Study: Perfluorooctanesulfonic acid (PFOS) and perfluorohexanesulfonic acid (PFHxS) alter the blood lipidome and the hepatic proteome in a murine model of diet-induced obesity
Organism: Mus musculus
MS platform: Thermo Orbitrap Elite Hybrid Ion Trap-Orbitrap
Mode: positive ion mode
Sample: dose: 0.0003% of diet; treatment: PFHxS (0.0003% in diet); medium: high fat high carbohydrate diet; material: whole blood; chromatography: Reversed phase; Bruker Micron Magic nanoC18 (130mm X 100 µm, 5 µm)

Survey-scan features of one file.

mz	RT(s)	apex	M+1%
355.339	2670	3.6e3	-
354.813	2670	3.6e3	-
404.979	2670	3.5e3	-
354.628	2670	3.4e3	-
355.328	2670	3.2e3	-
355.585	2670	2.8e3	-
355.573	2670	2.5e3	-
354.761	2670	2.5e3	-
617.118	2670	2.4e3	-
421.993	2670	2.2e3	-
355.606	2670	1.9e3	-
414.057	2670	1.9e3	-
611.166	2674	7.1e3	-
354.600	2674	3.8e3	-
355.465	2674	3.4e3	-
355.495	2674	3.3e3	-
355.376	2674	2.7e3	-
355.364	2674	2.5e3	-
613.165	2674	2.2e3	-
663.452	2674	1.7e3	-
559.417	2678	1.6e4	29
515.391	2678	1.6e4	30
603.442	2678	1.4e4	38
471.365	2678	1.1e4	-
537.435	2678	3.5e3	-
493.409	2678	3.2e3	-
443.068	2678	2.2e3	-
639.627	2682	3.6e4	52
758.567	2682	2.3e4	46
782.567	2682	1.8e4	-
761.586	2682	1.7e4	-
647.469	2682	1.2e4	39
691.495	2682	8.9e3	29
786.599	2682	8.7e3	-
603.156	2682	7.8e3	-
478.190	2682	7.2e3	-
366.373	2682	6.8e3	-
367.336	2682	5.4e3	-
735.520	2682	5.3e3	-
669.513	2682	4.3e3	-
808.583	2682	4.3e3	-
367.299	2682	4.1e3	-
581.460	2682	3.7e3	-
401.342	2682	3.4e3	-
625.487	2682	3.2e3	-
691.713	2682	3.2e3	-
411.363	2682	3.1e3	-
413.378	2682	3.0e3	-
483.368	2682	2.7e3	-
428.374	2682	2.7e3	-
713.539	2682	2.6e3	-
402.358	2682	2.5e3	-
383.101	2682	2.5e3	-
812.605	2682	2.5e3	-
785.586	2682	2.5e3	-
385.347	2682	2.2e3	-
895.227	2682	2.1e3	-
477.037	2682	2.0e3	-
527.158	2686	1.8e4	-
765.154	2686	1.8e4	59
762.197	2686	6.8e3	-
779.547	2686	3.0e3	-
642.513	2686	2.6e3	-
987.209	2686	2.0e3	-
601.308	2695	1.3e4	48
399.326	2695	6.4e3	-
693.140	2695	4.1e3	-
381.315	2695	3.0e3	-
1076.305	2695	2.7e3	-
497.247	2699	3.7e3	-
495.266	2699	1.5e3	-
469.117	2703	3.0e4	22
483.133	2703	2.5e4	-
365.320	2703	8.2e3	-
858.183	2703	2.2e3	-
370.241	2703	2.1e3	-
1297.360	2703	1.6e3	-
734.567	2711	2.5e4	47
550.021	2711	2.2e4	-
362.341	2711	1.9e4	28
760.199	2711	1.8e4	56
810.599	2711	1.7e4	49
534.969	2711	1.3e4	-
401.021	2711	1.2e4	-
778.210	2711	1.1e4	67
926.266	2711	9.9e3	-
746.603	2711	9.8e3	-
777.231	2711	9.6e3	-
537.534	2711	9.3e3	24
783.570	2711	8.8e3	-
766.536	2711	8.4e3	-
404.961	2711	7.3e3	-
631.352	2711	6.6e3	-
593.595	2711	6.5e3	-
787.602	2711	5.5e3	-
397.383	2711	5.1e3	-
851.569	2711	5.0e3	-
688.158	2711	4.6e3	-
397.117	2711	4.6e3	-
619.133	2711	4.6e3	-
